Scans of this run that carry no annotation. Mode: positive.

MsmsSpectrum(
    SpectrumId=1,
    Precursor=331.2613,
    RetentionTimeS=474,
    m_z=np.array([107.0492,149.1412,197.1266,207.1144,219.8676,241.1924,247.2454,265.2544,271.1988,285.1339,329.1532,331.2619]),
    intensity=np.array([5,4,6,4,2,4,4,3,6,3,7,100])
)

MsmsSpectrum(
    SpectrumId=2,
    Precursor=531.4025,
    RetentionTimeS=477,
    m_z=np.array([75.0992,95.0809,103.0205,138.0544,165.0911,183.0439,192.1032,222.1790,238.1099,249.2354,280.2360,307.7985,364.3645,420.2345,528.3927,529.3741,529.5437,531.4008]),
    intensity=np.array([3,4,4,2,3,3,3,4,2,4,2,3,2,2,2,3,2,100])
)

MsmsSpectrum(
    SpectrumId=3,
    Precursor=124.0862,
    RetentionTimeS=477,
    m_z=np.array([83.0595,112.0466,124.0859]),
    intensity=np.array([4,9,100])
)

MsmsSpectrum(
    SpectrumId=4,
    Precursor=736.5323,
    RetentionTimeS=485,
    m_z=np.array([252.2691,264.2654,265.2623,282.2779,283.2810,300.2912,318.3063,443.3561,444.3250,518.4913,536.5146,554.5154,555.4752,555.5174,572.5233,573.5272,574.5331,736.5340]),
    intensity=np.array([3,10,4,13,3,7,3,9,3,2,3,29,3,11,42,14,7,100])
)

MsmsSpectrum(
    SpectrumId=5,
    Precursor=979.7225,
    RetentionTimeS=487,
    m_z=np.array([375.2856,376.2914,501.3558,502.3636,503.3668]),
    intensity=np.array([19,5,100,21,4])
)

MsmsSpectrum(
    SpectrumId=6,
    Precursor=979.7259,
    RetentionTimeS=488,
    m_z=np.array([375.2871,376.2926,501.3544,502.3572,503.3614]),
    intensity=np.array([42,4,100,40,7])
)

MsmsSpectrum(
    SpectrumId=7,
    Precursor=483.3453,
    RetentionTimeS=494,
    m_z=np.array([96.0763,119.0849,123.0384,147.0221,173.0627,225.0965,243.0669,251.0832,255.2107,293.0627,420.3624,437.3458,438.3437,441.3060,442.2979,468.3197,481.3115,483.3462]),
    intensity=np.array([4,3,3,3,3,5,5,5,3,4,4,7,5,8,4,4,4,100])
)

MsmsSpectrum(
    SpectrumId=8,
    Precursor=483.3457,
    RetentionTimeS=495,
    m_z=np.array([107.0458,127.0739,137.0575,191.1838,193.0799,195.1029,217.0466,228.0767,243.0612,295.1097,421.2283,426.8439,437.3389,441.3061,442.3369,468.3185,480.2090,483.3489]),
    intensity=np.array([5,6,6,9,6,4,9,6,5,7,5,5,5,12,5,12,4,100])
)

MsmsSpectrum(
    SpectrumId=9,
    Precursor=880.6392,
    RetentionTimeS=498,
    m_z=np.array([254.2820,266.2861,267.2855,272.2565,284.2953,285.3033,520.5102,538.5199,539.5188,556.5300,557.5342,558.5438]),
    intensity=np.array([5,22,6,8,33,4,4,52,22,100,42,9])
)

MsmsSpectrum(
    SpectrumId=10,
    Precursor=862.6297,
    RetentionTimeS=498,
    m_z=np.array([97.1000,203.1161,252.2721,264.2679,265.2690,282.2774,291.1492,441.2982,442.3053,453.3869,490.5023,502.4947,504.5055,520.5123,521.5192,538.5319,844.6201,845.6077]),
    intensity=np.array([8,7,16,100,21,24,4,25,14,5,5,7,5,43,8,6,7,6])
)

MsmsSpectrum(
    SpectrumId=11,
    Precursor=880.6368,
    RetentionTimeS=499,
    m_z=np.array([254.2914,266.2856,272.2610,284.2936,520.5063,538.5197,539.5225,540.5298,556.5325,557.5342,558.5424]),
    intensity=np.array([5,25,12,38,5,63,26,6,100,38,9])
)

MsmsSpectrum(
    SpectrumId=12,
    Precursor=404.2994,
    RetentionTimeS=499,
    m_z=np.array([79.0534,123.0250,124.0309,125.0203,265.2595,294.2762]),
    intensity=np.array([6,100,10,4,5,18])
)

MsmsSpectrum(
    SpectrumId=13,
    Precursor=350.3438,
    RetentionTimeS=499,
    m_z=np.array([86.0807,86.0954,93.0697,95.0899,114.0887,125.1332,138.0964,152.1048,179.0717,307.2754,308.3418,350.3414]),
    intensity=np.array([2,10,5,3,2,3,3,3,4,4,4,100])
)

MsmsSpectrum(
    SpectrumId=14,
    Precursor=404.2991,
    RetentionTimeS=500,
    m_z=np.array([77.0387,107.0458,109.1050,113.0911,121.0070,121.0992,123.0263,124.0259,125.0222,138.0643,139.0424,140.0355,147.0475,163.0751,179.0790,247.2420,294.2796,404.2988]),
    intensity=np.array([6,6,7,6,6,5,100,10,5,5,21,7,5,5,5,5,22,5])
)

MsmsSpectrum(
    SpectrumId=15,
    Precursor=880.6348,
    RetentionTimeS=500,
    m_z=np.array([118.0632,185.1181,202.9923,254.2822,266.2865,267.2794,272.2603,284.2976,294.3112,520.5128,538.5207,538.5859,539.5240,556.5278,557.5291,558.5461,738.5522,739.5458]),
    intensity=np.array([5,5,5,14,13,9,14,10,5,13,65,5,13,100,33,5,10,6])
)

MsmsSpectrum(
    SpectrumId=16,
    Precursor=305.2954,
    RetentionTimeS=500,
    m_z=np.array([81.0670,91.0552,109.0780,113.0624,121.0761,130.0603,136.1017,149.1058,150.1138,188.0914,192.0069,305.2928]),
    intensity=np.array([7,5,9,10,7,6,7,6,8,6,5,100])
)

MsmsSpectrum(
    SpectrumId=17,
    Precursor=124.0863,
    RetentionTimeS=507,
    m_z=np.array([83.0601,124.0867]),
    intensity=np.array([3,100])
)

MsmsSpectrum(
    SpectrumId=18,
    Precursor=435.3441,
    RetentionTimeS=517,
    m_z=np.array([149.0199,154.0686,167.0612,173.0204,179.0710,190.0683,192.0645,208.0759,222.1204,235.0955,280.1221,291.1394,306.1527,333.2757,433.3957,433.4241,433.4699,435.3458]),
    intensity=np.array([6,5,5,5,8,3,4,8,7,12,4,4,4,21,4,4,3,100])
)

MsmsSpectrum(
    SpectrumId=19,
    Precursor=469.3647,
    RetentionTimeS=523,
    m_z=np.array([149.0893,178.0932,205.1235,208.0910,265.1111,269.1296,337.1161,344.1377,345.1926,467.1403,467.2085,469.3663]),
    intensity=np.array([6,3,2,5,3,2,3,2,3,4,3,100])
)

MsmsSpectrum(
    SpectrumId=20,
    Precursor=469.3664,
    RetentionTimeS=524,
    m_z=np.array([99.0791,182.0920,208.0983,223.0931,237.0829,243.1364,352.1932,454.3577,467.2294,467.2834,467.4529,469.3628]),
    intensity=np.array([6,5,10,7,6,5,5,5,7,6,6,100])
)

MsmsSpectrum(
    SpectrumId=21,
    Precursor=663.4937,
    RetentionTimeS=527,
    m_z=np.array([101.0739,128.0278,239.9053,295.2429,334.2369,403.2479,414.2921,421.2687,423.2697,435.2754,436.2897,475.3084,550.7368,559.4435,576.4581,577.4510,652.7050,663.4937]),
    intensity=np.array([1,3,1,1,6,1,1,7,1,2,1,1,1,1,6,1,1,100])
)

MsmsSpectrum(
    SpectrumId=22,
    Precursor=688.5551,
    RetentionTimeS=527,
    m_z=np.array([93.0692,119.0835,121.0958,147.1178,177.1285,185.1312,187.1458,189.1640,199.1484,201.1653,339.2670,369.2467,414.3003,415.3010,416.3139,552.5397,685.4705,686.4146]),
    intensity=np.array([6,8,8,9,9,11,9,6,8,13,15,7,100,22,7,7,7,6])
)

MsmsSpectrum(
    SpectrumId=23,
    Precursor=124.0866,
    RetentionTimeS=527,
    m_z=np.array([83.0581,124.0857]),
    intensity=np.array([2,100])
)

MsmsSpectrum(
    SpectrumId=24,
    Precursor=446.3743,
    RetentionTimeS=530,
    m_z=np.array([95.0874,135.0811,151.0737,161.0615,164.0839,165.0894,175.0737,177.0945,179.0704,188.0848,189.0910,190.0989,203.1084,204.1069,217.1217,427.3731,428.3656,429.3684]),
    intensity=np.array([10,13,18,12,14,29,15,14,36,27,29,12,36,12,32,9,100,33])
)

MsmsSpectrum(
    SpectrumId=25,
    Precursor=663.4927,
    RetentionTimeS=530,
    m_z=np.array([128.0304,165.0877,240.1133,334.2360,359.2712,403.2658,405.2675,421.2145,421.2683,422.2713,519.4332,530.4543,576.4617,577.4625,601.4919,607.3926,645.4842,663.4941]),
    intensity=np.array([8,2,2,6,3,2,3,2,13,3,2,1,12,3,3,2,5,100])
)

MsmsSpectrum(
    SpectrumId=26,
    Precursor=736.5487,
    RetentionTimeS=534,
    m_z=np.array([86.0958,175.1109,215.1819,257.1268,304.1417,305.1546,321.1716,339.3045,414.3056,415.3058,436.2855,454.2957,455.2952,456.2949,464.2948,629.4426,733.5322,736.5512]),
    intensity=np.array([3,4,3,5,3,4,3,3,3,3,5,75,26,5,4,3,4,100])
)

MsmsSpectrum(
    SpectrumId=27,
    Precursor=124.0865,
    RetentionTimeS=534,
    m_z=np.array([84.0522,124.0876]),
    intensity=np.array([10,100])
)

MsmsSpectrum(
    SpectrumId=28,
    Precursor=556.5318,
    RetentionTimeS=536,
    m_z=np.array([240.2675,252.2692,268.2684,270.2800,271.2830,288.2942,520.5109,521.5114,538.5211,539.5253,540.5267,556.5326]),
    intensity=np.array([4,14,5,30,7,8,17,8,100,30,6,55])
)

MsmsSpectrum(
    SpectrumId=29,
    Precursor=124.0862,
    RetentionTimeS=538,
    m_z=np.array([83.0607,124.0863]),
    intensity=np.array([11,100])
)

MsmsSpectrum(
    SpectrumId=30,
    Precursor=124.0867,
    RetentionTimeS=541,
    m_z=np.array([83.0600,124.0864]),
    intensity=np.array([5,100])
)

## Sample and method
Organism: Homo sapiens
Instrument: maXis
Material: feces
Extract: methanol-water (1:1)
Clinical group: healthy
Method: reverse phase C18, ESI positive, maXis II
Project: twin study
Accession: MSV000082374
